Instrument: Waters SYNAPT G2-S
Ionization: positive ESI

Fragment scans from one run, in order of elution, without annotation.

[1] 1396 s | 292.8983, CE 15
[{260.8997, 70} | {253.8907, 55} | {238.3000, 51} | {236.8277, 55} | {231.8674, 100} | {228.8972, 77} | {224.9091, 74} | {209.8756, 85} | {204.9080, 60} | {203.9075, 53} | {201.8733, 66} | {199.0307, 60} | {192.8734, 60} | {180.0485, 64} | {176.0614, 100} | {174.8970, 51} | {138.9137, 79} | {114.9172, 74}]

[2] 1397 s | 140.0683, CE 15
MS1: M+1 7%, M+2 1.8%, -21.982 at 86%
[{101.4780, 100}]

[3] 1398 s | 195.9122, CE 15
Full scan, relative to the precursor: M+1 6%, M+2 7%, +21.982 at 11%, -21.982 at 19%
[{175.9742, 89} | {150.9160, 74} | {130.9001, 85} | {121.9835, 85} | {120.9523, 100}]

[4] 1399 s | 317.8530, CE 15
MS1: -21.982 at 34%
[{288.8603, 87} | {269.7531, 44} | {264.8621, 38} | {264.8244, 42} | {255.8769, 48} | {243.8377, 42} | {236.8376, 44} | {234.8609, 54} | {225.8375, 100} | {214.9197, 40} | {212.8766, 37} | {210.8788, 60} | {184.8910, 35} | {183.0889, 50} | {135.0054, 96} | {118.9002, 62} | {112.8996, 58} | {112.0420, 38}]

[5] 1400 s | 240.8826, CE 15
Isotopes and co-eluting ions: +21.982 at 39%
[{232.0793, 53} | {222.9084, 100} | {216.9424, 53} | {204.9043, 63} | {192.9790, 47} | {185.9726, 69} | {180.9173, 63} | {141.9195, 42} | {133.9121, 45} | {132.9030, 90} | {117.9156, 47}]

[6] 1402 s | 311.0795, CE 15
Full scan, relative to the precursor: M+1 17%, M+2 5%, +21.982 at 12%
[{304.8035, 9} | {254.8788, 7} | {250.8955, 34} | {246.1088, 10} | {233.8376, 6} | {232.8340, 10} | {227.8857, 27} | {223.1579, 11} | {212.8756, 6} | {212.8366, 6} | {211.8801, 9} | {210.8724, 21} | {209.8748, 100} | {206.0539, 6} | {192.8695, 17} | {126.0697, 6} | {108.0447, 6} | {103.0372, 7}]

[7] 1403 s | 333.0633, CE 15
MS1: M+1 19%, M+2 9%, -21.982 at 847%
[{328.9281, 44} | {328.0952, 27} | {283.1020, 30} | {282.1248, 30} | {278.9766, 35} | {270.8901, 39} | {269.8104, 33} | {267.8074, 30} | {233.8303, 32} | {231.8112, 24} | {228.0977, 26} | {196.8883, 100} | {187.8431, 27} | {179.9100, 26} | {154.0116, 30} | {144.9301, 27} | {132.9064, 37} | {123.9536, 27}]

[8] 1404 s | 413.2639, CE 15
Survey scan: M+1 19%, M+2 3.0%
[{413.2598, 61} | {328.1714, 59} | {319.1937, 59} | {309.7972, 66} | {307.8412, 100} | {307.7809, 64} | {306.8193, 84} | {268.8348, 73} | {267.9397, 59} | {260.8643, 59} | {258.0586, 59} | {248.8283, 73} | {214.8293, 57} | {213.0116, 59} | {206.8979, 80} | {204.8347, 91} | {147.0693, 55} | {113.9657, 73}]

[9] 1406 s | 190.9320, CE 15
[{168.9231, 16} | {166.9598, 18} | {152.9119, 18} | {151.9162, 32} | {151.0824, 25} | {135.0485, 16} | {132.9089, 18} | {132.9000, 60} | {131.8572, 58} | {129.9021, 19} | {117.9603, 51} | {107.0592, 16} | {107.0481, 100} | {100.0772, 27}]

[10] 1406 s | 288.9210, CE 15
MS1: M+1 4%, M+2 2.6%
[{275.1423, 19} | {227.8799, 23} | {215.8492, 24} | {211.8643, 100} | {210.8775, 91} | {210.8723, 30} | {207.8953, 24} | {204.8310, 25} | {203.0811, 23} | {202.9133, 20} | {192.8785, 37} | {189.8832, 23} | {189.8734, 19} | {175.0768, 23} | {172.8612, 37} | {154.8892, 26} | {114.9027, 23} | {111.8709, 20}]

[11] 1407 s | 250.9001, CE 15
[{208.1581, 56} | {201.8715, 39} | {194.9037, 27} | {190.8475, 41} | {189.8555, 25} | {179.0582, 50} | {178.8884, 35} | {162.8840, 24} | {161.9020, 29} | {152.9247, 38} | {152.9205, 28} | {151.9241, 100} | {151.9188, 36} | {149.9054, 57} | {148.9112, 45} | {134.9215, 28} | {133.9064, 24} | {128.9076, 36}]

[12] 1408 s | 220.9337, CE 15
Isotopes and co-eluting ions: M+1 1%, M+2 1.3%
[{206.9962, 59} | {206.9863, 35} | {189.0190, 47} | {178.9073, 61} | {168.9230, 38} | {167.9214, 54} | {166.1235, 57} | {165.0572, 45} | {164.8716, 40} | {151.9214, 78} | {150.9166, 80} | {148.9082, 45} | {134.9115, 83} | {133.9150, 100} | {119.0899, 45} | {116.9084, 52} | {115.0555, 70}]

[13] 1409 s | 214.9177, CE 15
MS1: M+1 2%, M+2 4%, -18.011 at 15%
[{197.2172, 34} | {196.8647, 40} | {183.8942, 48} | {182.1611, 100} | {177.8883, 30} | {173.0296, 50} | {163.9440, 38} | {163.9020, 30} | {160.0851, 60} | {151.9243, 39} | {140.9171, 46} | {120.0810, 38} | {110.8745, 84} | {107.0261, 68}]

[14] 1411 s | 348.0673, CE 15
[{309.7972, 31} | {275.1348, 24} | {266.8383, 26} | {265.8320, 24} | {257.8481, 30} | {249.8302, 31} | {248.8250, 43} | {222.8435, 24} | {220.8270, 49} | {213.8954, 28} | {204.8337, 100} | {175.0092, 28} | {170.9266, 23} | {164.0836, 32} | {151.0260, 47} | {136.0643, 70} | {136.0570, 24} | {119.0338, 42}]

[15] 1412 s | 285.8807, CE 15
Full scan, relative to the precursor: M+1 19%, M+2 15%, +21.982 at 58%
[{250.8945, 10} | {250.3104, 12} | {229.8826, 8} | {229.8704, 10} | {228.8848, 11} | {227.9034, 7} | {227.8892, 21} | {227.8759, 8} | {211.8724, 38} | {210.8752, 22} | {209.8710, 100} | {194.8746, 7} | {194.8679, 11} | {192.8649, 8} | {189.9729, 8} | {176.0768, 8} | {169.8648, 8} | {128.8719, 6}]

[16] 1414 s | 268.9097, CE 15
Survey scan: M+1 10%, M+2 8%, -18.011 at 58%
[{225.8290, 29} | {212.8670, 35} | {210.8836, 32} | {209.8766, 63} | {209.8709, 38} | {204.8824, 23} | {198.9817, 27} | {193.8726, 30} | {192.8788, 26} | {192.8712, 24} | {187.8845, 23} | {182.9341, 50} | {180.9171, 31} | {171.8593, 100} | {167.0988, 23} | {155.8801, 29} | {135.8472, 23} | {135.0623, 36}]

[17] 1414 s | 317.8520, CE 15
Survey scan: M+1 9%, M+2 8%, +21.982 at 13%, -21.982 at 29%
[{285.2021, 68} | {284.8708, 57} | {282.8797, 57} | {236.9452, 57} | {232.8314, 100} | {231.8195, 64} | {218.8716, 54} | {217.8397, 64} | {214.8561, 54} | {212.8618, 64} | {206.8171, 68} | {194.8684, 71} | {193.8422, 68} | {172.9377, 64} | {150.9127, 89} | {136.0630, 86} | {128.9088, 64} | {116.9314, 79}]

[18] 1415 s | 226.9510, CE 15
[{204.9633, 86} | {177.9137, 81} | {169.9069, 51} | {167.8639, 43} | {166.9062, 51} | {164.9299, 46} | {156.8884, 59} | {150.9149, 41} | {149.9028, 59} | {140.9116, 43} | {132.9038, 100} | {121.0510, 54} | {116.0163, 41}]

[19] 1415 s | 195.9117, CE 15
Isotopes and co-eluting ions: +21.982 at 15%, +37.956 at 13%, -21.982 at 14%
[{171.9114, 80} | {150.9620, 43} | {138.9499, 43} | {138.8989, 100} | {136.8938, 42} | {133.9055, 51} | {124.9410, 68} | {120.9558, 86}]

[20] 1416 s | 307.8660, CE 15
[{276.9057, 4} | {268.9135, 4} | {268.9071, 8} | {251.8978, 4} | {250.8969, 21} | {248.9016, 4} | {245.8909, 8} | {228.8914, 5} | {228.8845, 4} | {227.8836, 19} | {225.8883, 5} | {211.8670, 9} | {210.8802, 21} | {210.8702, 11} | {209.8725, 100} | {200.9171, 5} | {144.9326, 4} | {132.9035, 5}]

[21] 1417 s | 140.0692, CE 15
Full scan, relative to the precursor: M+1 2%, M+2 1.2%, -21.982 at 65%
[{128.2930, 62} | {122.0163, 100} | {113.3040, 44}]

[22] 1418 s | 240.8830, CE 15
[{230.8456, 29} | {198.9293, 34} | {198.8722, 24} | {184.8650, 37} | {182.8655, 49} | {157.8564, 40} | {156.8859, 53} | {155.9879, 27} | {154.8878, 93} | {151.9243, 100} | {150.9115, 25} | {145.1051, 27} | {141.9201, 53} | {137.8773, 31} | {134.9019, 32} | {111.8697, 24} | {110.9792, 24}]

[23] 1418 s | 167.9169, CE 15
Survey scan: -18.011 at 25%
[{150.9186, 56} | {138.9650, 65} | {130.9808, 100} | {120.9542, 56} | {108.9764, 44}]

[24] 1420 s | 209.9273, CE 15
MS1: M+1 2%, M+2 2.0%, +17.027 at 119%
[{149.9108, 100}]

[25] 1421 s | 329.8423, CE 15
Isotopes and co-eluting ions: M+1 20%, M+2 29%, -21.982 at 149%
[{298.8385, 75} | {288.8469, 70} | {288.1756, 41} | {287.8474, 85} | {271.8418, 57} | {270.8437, 89} | {270.8343, 43} | {269.8414, 58} | {257.8199, 41} | {253.0712, 51} | {249.8343, 100} | {224.9006, 47} | {217.8414, 95} | {216.9241, 43} | {212.8766, 38} | {144.9356, 53} | {140.9195, 77} | {134.1027, 50}]

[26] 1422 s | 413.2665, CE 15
[{398.7733, 64} | {380.7808, 61} | {357.7604, 86} | {353.9363, 59} | {353.8112, 84} | {352.8539, 89} | {349.4088, 59} | {325.7894, 57} | {324.7764, 66} | {295.8002, 91} | {291.8083, 95} | {266.8066, 66} | {200.8863, 100} | {194.8842, 64} | {180.1946, 55} | {142.0670, 89} | {136.0639, 66} | {117.8740, 84}]

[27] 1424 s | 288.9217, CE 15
[{269.9501, 21} | {268.8492, 21} | {255.8703, 24} | {253.8894, 23} | {252.8331, 22} | {232.9077, 22} | {212.8692, 100} | {212.8497, 34} | {211.8667, 26} | {210.8737, 62} | {200.8637, 32} | {193.9305, 29} | {190.2032, 29} | {175.8789, 39} | {173.9737, 26} | {172.8620, 42} | {128.8693, 31} | {107.0827, 28}]

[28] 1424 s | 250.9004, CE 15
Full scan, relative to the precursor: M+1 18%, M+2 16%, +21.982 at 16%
[{213.8917, 23} | {210.1239, 19} | {207.1409, 19} | {192.9274, 22} | {182.9171, 18} | {179.0805, 27} | {178.7803, 18} | {178.0637, 14} | {176.8980, 15} | {171.8616, 15} | {150.9110, 15} | {148.9276, 18} | {147.0225, 34} | {136.0593, 17} | {134.9124, 15} | {133.9136, 100} | {132.9035, 36} | {129.0699, 17}]

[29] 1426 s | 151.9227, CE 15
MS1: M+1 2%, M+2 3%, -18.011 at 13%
[{142.8182, 79} | {116.9291, 100}]

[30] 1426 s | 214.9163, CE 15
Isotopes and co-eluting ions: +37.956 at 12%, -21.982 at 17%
[{189.0792, 43} | {175.0912, 100} | {158.0732, 32} | {151.9253, 35} | {149.9067, 23} | {144.9239, 42} | {140.9209, 93} | {140.9145, 41} | {140.0491, 50} | {138.8883, 37} | {134.9037, 27} | {133.9130, 48} | {132.9008, 30} | {124.9181, 28} | {113.9611, 77}]

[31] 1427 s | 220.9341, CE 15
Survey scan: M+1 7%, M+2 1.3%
[{206.1098, 20} | {178.9064, 19} | {176.0620, 17} | {171.9252, 30} | {170.9307, 24} | {167.8724, 14} | {161.0151, 15} | {151.9214, 77} | {150.9144, 76} | {134.9068, 30} | {134.9014, 23} | {133.9116, 100} | {133.9060, 33} | {132.9021, 40} | {111.8905, 14}]

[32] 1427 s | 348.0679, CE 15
[{315.8817, 26} | {315.8405, 32} | {310.8044, 27} | {309.7988, 47} | {307.8615, 22} | {289.8490, 28} | {275.9549, 36} | {270.8453, 24} | {256.8453, 31} | {249.8359, 36} | {248.8270, 97} | {222.8419, 26} | {204.8345, 100} | {204.8293, 36} | {197.8336, 23} | {156.8913, 25} | {140.8735, 32} | {134.9003, 30}]

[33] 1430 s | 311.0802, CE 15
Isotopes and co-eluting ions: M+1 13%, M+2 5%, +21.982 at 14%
[{311.0783, 19} | {260.8471, 10} | {250.8980, 16} | {245.8923, 14} | {227.8775, 14} | {227.0495, 15} | {211.8841, 17} | {211.8713, 26} | {210.8788, 13} | {210.8726, 27} | {209.8725, 100} | {194.8692, 11} | {192.8698, 36} | {182.9204, 11} | {171.8582, 28} | {156.0785, 26} | {144.8684, 11} | {108.0467, 11}]

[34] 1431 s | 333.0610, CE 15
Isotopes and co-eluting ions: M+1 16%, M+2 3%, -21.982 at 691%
[{295.8372, 33} | {271.8868, 53} | {262.8257, 58} | {255.8502, 56} | {253.8770, 42} | {249.8285, 74} | {240.8746, 100} | {233.8357, 52} | {233.0259, 44} | {230.8923, 47} | {209.8751, 47} | {194.9009, 70} | {189.2198, 62} | {186.8468, 80} | {183.8445, 30} | {182.8510, 36} | {140.9145, 39} | {106.9558, 41}]

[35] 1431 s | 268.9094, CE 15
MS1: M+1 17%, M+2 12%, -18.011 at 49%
[{227.8866, 29} | {215.0794, 33} | {210.8950, 25} | {210.8812, 100} | {209.8717, 42} | {206.9022, 20} | {198.9296, 27} | {192.8730, 22} | {180.8729, 19} | {180.8643, 23} | {173.1201, 19} | {140.0208, 22} | {137.1137, 21} | {136.0589, 23} | {133.8803, 24} | {130.9681, 24} | {128.0671, 18} | {120.9549, 19}]

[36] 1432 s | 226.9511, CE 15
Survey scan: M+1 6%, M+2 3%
[{194.9036, 100} | {191.8802, 27} | {183.0931, 42} | {169.9127, 52} | {167.9170, 38} | {165.8909, 46} | {156.8941, 65} | {150.9133, 31} | {149.9095, 27} | {138.9642, 56} | {136.9345, 73} | {136.0619, 29} | {133.9031, 54} | {132.9014, 29} | {128.1109, 29} | {121.9557, 27} | {116.9316, 40}]

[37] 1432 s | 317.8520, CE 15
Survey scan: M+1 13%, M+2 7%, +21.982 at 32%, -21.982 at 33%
[{287.8474, 32} | {287.0066, 58} | {272.8887, 30} | {262.8369, 30} | {259.7610, 30} | {255.8107, 29} | {251.8509, 39} | {251.1136, 28} | {234.9410, 33} | {232.8258, 29} | {229.0396, 46} | {204.8796, 32} | {191.8666, 36} | {181.8680, 29} | {181.0638, 28} | {151.0397, 28} | {136.0600, 100} | {113.8721, 33}]

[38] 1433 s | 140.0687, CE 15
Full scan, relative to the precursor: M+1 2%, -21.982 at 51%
[{140.0691, 100}]

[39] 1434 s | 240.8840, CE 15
[{212.9814, 55} | {211.0566, 68} | {206.8974, 63} | {185.0679, 55} | {180.9231, 71} | {178.9302, 55} | {168.8899, 100} | {162.1916, 60} | {151.9232, 74} | {149.9073, 55} | {148.9247, 95} | {140.8989, 82} | {140.1776, 45} | {136.9052, 47} | {132.9268, 58} | {132.8666, 39} | {113.8707, 42} | {104.0626, 100}]

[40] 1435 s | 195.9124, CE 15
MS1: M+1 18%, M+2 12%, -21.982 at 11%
[{178.0506, 50} | {176.8977, 50} | {166.0656, 60} | {150.9106, 69} | {149.9071, 74} | {139.0421, 86} | {138.9634, 100} | {120.9536, 52} | {118.9179, 48} | {117.9308, 55} | {115.0556, 36} | {104.9582, 45}]

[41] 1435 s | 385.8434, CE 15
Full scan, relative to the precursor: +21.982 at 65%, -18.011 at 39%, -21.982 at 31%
[{371.8155, 41} | {344.7943, 37} | {340.8130, 33} | {326.7968, 42} | {323.8351, 100} | {323.8164, 36} | {321.8294, 100} | {302.8203, 37} | {302.8057, 45} | {277.8389, 33} | {257.8582, 63} | {256.8982, 40} | {254.8492, 38} | {211.8543, 30} | {209.8393, 37} | {184.8868, 30} | {149.0681, 45} | {140.9585, 36}]

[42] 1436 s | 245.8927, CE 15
[{213.9304, 73} | {200.9505, 50} | {198.9326, 48} | {189.1026, 48} | {188.9082, 59} | {182.9393, 42} | {182.9337, 50} | {180.8966, 70} | {164.9238, 100} | {161.9108, 43} | {158.9547, 48} | {150.9151, 84} | {149.9081, 41} | {144.9165, 52} | {142.9244, 41} | {133.9041, 39} | {116.9330, 43} | {111.9079, 48}]

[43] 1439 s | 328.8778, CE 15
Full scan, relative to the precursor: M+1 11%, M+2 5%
[{291.8575, 26} | {291.8409, 32} | {287.8489, 100} | {273.8495, 25} | {272.8418, 45} | {270.8502, 51} | {269.8373, 45} | {267.8397, 45} | {266.8820, 33} | {250.9325, 37} | {231.9093, 32} | {230.8554, 45} | {217.8434, 89} | {207.8494, 25} | {194.8483, 30} | {150.9159, 38} | {118.9407, 26} | {112.9967, 29}]

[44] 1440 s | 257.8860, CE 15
[{241.8725, 60} | {222.9696, 31} | {220.8778, 43} | {216.9392, 60} | {198.9376, 59} | {198.9338, 100} | {198.9186, 27} | {196.9066, 45} | {194.9104, 41} | {182.9127, 29} | {158.9278, 27} | {142.9048, 31} | {128.9992, 76} | {128.8704, 37}]

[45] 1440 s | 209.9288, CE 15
[{194.9088, 18} | {190.9352, 31} | {167.9185, 26} | {151.9106, 51} | {151.9012, 13} | {150.9136, 69} | {140.9189, 33} | {134.8936, 13} | {133.9141, 14} | {132.9048, 100} | {127.8883, 13}]

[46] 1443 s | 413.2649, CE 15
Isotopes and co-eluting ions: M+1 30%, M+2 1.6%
[{404.1630, 47} | {365.7935, 56} | {348.8204, 53} | {337.3169, 42} | {333.7681, 46} | {315.8041, 58} | {307.9133, 46} | {303.8065, 56} | {298.2325, 46} | {267.8023, 57} | {258.7930, 49} | {227.8833, 100} | {224.9073, 58} | {223.8731, 40} | {206.8972, 40} | {186.8982, 40} | {177.8739, 49} | {135.0003, 47}]

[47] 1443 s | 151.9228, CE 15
[{114.8595, 100}]

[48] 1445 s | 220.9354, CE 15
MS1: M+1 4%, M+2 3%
[{218.0873, 18} | {171.9362, 22} | {171.0382, 24} | {167.0821, 15} | {163.9580, 17} | {153.9109, 27} | {152.9029, 17} | {151.9232, 56} | {149.0130, 21} | {148.9214, 34} | {136.9013, 17} | {133.9109, 100} | {132.9025, 32} | {124.9914, 40} | {120.8679, 14} | {111.8926, 16} | {108.0087, 13} | {104.0481, 17}]

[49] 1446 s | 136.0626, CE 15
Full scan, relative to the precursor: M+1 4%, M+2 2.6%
[{119.0336, 100} | {115.7975, 78}]

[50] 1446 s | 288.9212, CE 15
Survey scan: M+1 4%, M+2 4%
[{254.1534, 55} | {233.8372, 66} | {230.8348, 38} | {229.8880, 48} | {212.8512, 36} | {210.8712, 83} | {207.8356, 38} | {206.8997, 52} | {179.8623, 40} | {172.8625, 40} | {162.9103, 41} | {158.8711, 40} | {156.8859, 41} | {145.8781, 100} | {142.8904, 38} | {136.8784, 38} | {128.8729, 36} | {121.0294, 66}]

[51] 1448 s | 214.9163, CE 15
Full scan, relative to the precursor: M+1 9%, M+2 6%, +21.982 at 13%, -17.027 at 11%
[{152.9032, 60} | {131.0855, 100}]

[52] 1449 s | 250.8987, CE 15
[{203.9387, 100} | {172.8639, 85} | {169.0624, 73} | {168.9214, 52} | {165.0681, 100} | {151.9261, 45} | {151.8651, 79} | {133.9121, 97}]

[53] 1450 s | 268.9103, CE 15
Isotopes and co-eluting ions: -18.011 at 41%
[{248.8272, 33} | {236.8781, 42} | {228.8940, 37} | {210.8795, 100} | {209.8801, 38} | {209.8732, 44} | {209.8687, 42} | {207.8760, 47} | {196.9146, 64} | {171.8569, 53} | {161.9181, 67} | {158.1883, 32} | {140.9583, 37} | {136.0636, 53} | {136.0050, 65} | {131.0554, 26} | {128.8947, 47} | {118.9203, 36}]

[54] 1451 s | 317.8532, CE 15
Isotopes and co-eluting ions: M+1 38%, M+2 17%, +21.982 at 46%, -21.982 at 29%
[{275.8596, 42} | {257.8517, 35} | {255.8866, 84} | {219.8459, 42} | {215.8305, 60} | {214.8653, 35} | {213.8798, 33} | {207.8258, 100} | {207.0425, 93} | {204.8324, 44} | {186.8337, 32} | {180.8964, 32} | {172.9952, 42} | {172.8607, 40} | {155.8582, 42} | {153.1011, 42} | {132.9264, 75} | {132.9061, 33}]

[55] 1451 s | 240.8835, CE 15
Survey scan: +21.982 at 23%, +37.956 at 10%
[{225.9633, 34} | {217.1124, 34} | {212.9133, 43} | {204.2181, 57} | {198.9324, 45} | {192.8728, 32} | {187.9092, 66} | {185.9288, 68} | {180.9172, 39} | {174.9641, 50} | {174.8593, 100} | {157.0598, 29} | {156.8897, 71} | {148.9224, 39} | {143.9131, 36} | {140.9593, 52} | {135.1451, 35} | {133.9102, 34}]

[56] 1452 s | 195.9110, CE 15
[{151.9219, 29} | {138.9624, 57} | {138.9558, 43} | {137.1067, 100} | {122.9471, 31}]

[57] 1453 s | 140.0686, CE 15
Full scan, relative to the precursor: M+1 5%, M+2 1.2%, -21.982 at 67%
[{126.2748, 100}]

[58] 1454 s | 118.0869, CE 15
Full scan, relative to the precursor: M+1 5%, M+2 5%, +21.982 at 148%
[{118.0888, 100}]

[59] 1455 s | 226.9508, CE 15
[{194.9072, 17} | {192.9125, 18} | {168.9296, 20} | {168.0782, 28} | {167.9158, 39} | {166.9348, 100} | {156.8922, 87} | {151.9223, 24} | {150.9160, 48} | {150.9105, 18} | {136.9202, 18} | {136.9080, 30} | {134.0795, 27} | {133.9064, 18} | {132.9060, 19} | {130.9104, 33} | {118.9215, 28} | {105.0357, 17}]

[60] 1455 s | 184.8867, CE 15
[{164.0182, 74} | {150.9123, 95} | {138.9656, 100} | {122.9616, 74}]

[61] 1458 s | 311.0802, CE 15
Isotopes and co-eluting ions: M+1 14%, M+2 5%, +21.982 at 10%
[{303.9336, 11} | {266.8461, 10} | {250.9031, 29} | {250.8951, 13} | {248.8263, 8} | {235.8401, 8} | {228.8806, 22} | {227.8844, 55} | {211.8739, 16} | {211.8674, 8} | {210.8783, 10} | {209.8742, 100} | {192.8890, 9} | {192.8691, 8} | {187.8284, 14} | {167.1310, 10} | {156.0111, 10} | {116.9291, 8}]

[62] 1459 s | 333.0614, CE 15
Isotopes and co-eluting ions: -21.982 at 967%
[{325.2845, 69} | {293.8066, 54} | {290.7802, 87} | {278.8672, 97} | {277.9044, 85} | {276.8416, 100} | {273.8560, 56} | {250.8388, 72} | {216.9310, 69} | {207.0811, 85} | {198.9093, 56} | {196.8847, 61} | {175.1369, 51} | {174.8889, 64} | {174.8138, 67} | {156.9268, 64} | {145.0942, 77} | {134.9049, 56}]

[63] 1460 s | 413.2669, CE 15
[{336.8086, 60} | {327.3813, 100} | {326.7860, 58} | {306.8692, 98} | {303.0027, 80} | {287.7841, 76} | {283.8194, 82} | {278.8661, 73} | {278.7841, 49} | {274.8604, 60} | {267.7905, 80} | {265.8154, 73} | {260.8506, 93} | {260.7719, 56} | {249.8326, 49} | {233.9340, 60} | {232.8282, 53} | {153.0741, 71}]

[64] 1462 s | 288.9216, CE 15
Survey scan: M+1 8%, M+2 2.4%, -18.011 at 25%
[{274.7293, 48} | {257.9386, 49} | {230.8323, 39} | {228.8840, 48} | {219.9880, 38} | {219.8620, 51} | {214.8693, 43} | {214.8602, 43} | {213.8691, 49} | {211.8801, 70} | {211.8713, 99} | {209.8729, 61} | {192.8740, 46} | {174.8746, 100} | {172.8630, 51} | {171.8559, 41} | {148.9365, 61} | {127.8722, 46}]

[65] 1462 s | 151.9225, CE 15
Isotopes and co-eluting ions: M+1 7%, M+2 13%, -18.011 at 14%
[{136.9309, 100} | {128.0638, 61}]

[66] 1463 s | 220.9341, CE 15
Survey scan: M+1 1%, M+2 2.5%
[{192.8879, 41} | {191.0385, 36} | {191.0011, 39} | {183.9575, 24} | {180.0934, 83} | {153.9118, 29} | {151.9231, 69} | {150.9159, 39} | {148.9174, 36} | {134.8949, 27} | {134.0730, 34} | {133.9106, 100} | {132.9041, 86} | {130.9091, 31} | {120.8827, 41} | {116.9120, 34} | {108.9612, 44}]

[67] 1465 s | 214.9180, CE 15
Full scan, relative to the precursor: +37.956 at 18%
[{201.0423, 52} | {197.2287, 67} | {189.0486, 55} | {183.0708, 35} | {170.8634, 80} | {159.1496, 82} | {152.9063, 38} | {142.9271, 60} | {140.9172, 100} | {137.9119, 40} | {133.9118, 40} | {132.9071, 58} | {101.9400, 48}]

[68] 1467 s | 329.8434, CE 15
[{290.8584, 43} | {289.8454, 51} | {288.8586, 38} | {272.8488, 100} | {270.8554, 51} | {270.8445, 52} | {269.8375, 91} | {267.8456, 55} | {249.8395, 40} | {249.8304, 47} | {242.8597, 50} | {232.8284, 42} | {230.9916, 61} | {216.8676, 56} | {214.9210, 52} | {209.8748, 40} | {193.0171, 50} | {135.0028, 52}]

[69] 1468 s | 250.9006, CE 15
[{212.9180, 35} | {211.1120, 29} | {198.9261, 43} | {194.9057, 43} | {194.8903, 37} | {187.8320, 45} | {179.9160, 75} | {151.9216, 38} | {150.9105, 37} | {144.8643, 29} | {139.0448, 31} | {138.9185, 49} | {134.9114, 61} | {134.9023, 100} | {133.9155, 49} | {132.9058, 57} | {128.0555, 61} | {116.8948, 45}]

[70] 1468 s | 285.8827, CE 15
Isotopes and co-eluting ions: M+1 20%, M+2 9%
[{253.1956, 14} | {250.9046, 11} | {250.8977, 16} | {245.8968, 44} | {229.8798, 14} | {227.8842, 19} | {226.9013, 18} | {212.8784, 31} | {212.8687, 11} | {210.8714, 16} | {210.0354, 10} | {209.8750, 100} | {196.8509, 10} | {192.8733, 13} | {192.8664, 13} | {189.0883, 11} | {172.8630, 13} | {160.8867, 9}]

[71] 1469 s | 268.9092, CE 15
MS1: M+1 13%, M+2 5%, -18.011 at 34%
[{263.9906, 44} | {255.1196, 28} | {235.8578, 29} | {233.8638, 37} | {212.8836, 29} | {210.8842, 100} | {192.8729, 34} | {189.8734, 30} | {185.9257, 29} | {180.8671, 30} | {171.8581, 52} | {164.9333, 42} | {160.9135, 33} | {156.9296, 33} | {148.9223, 45} | {116.9106, 38} | {114.9219, 38} | {108.9795, 40}]

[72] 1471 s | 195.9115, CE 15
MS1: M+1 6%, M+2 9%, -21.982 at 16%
[{168.0240, 92} | {156.9624, 100} | {154.9125, 84} | {151.0883, 88} | {138.9685, 66} | {138.9516, 84} | {136.9892, 75} | {120.9552, 84} | {109.0510, 66}]

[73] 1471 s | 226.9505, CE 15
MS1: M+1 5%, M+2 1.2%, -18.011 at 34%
[{213.0643, 19} | {189.9333, 19} | {185.8853, 17} | {179.1532, 24} | {174.8975, 19} | {167.9163, 100} | {167.8752, 18} | {161.9382, 21} | {158.8878, 13} | {156.8927, 12} | {150.9149, 56} | {149.9093, 15} | {136.9054, 13} | {134.9076, 12} | {133.9054, 15} | {132.9037, 54}]

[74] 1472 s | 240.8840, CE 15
[{206.9053, 46} | {199.8585, 28} | {198.9324, 67} | {187.8342, 34} | {178.9280, 27} | {175.1405, 59} | {172.8632, 48} | {139.8639, 33} | {136.9025, 27} | {135.8702, 63} | {134.8986, 61} | {132.9056, 15} | {132.9011, 100} | {128.8952, 34}]
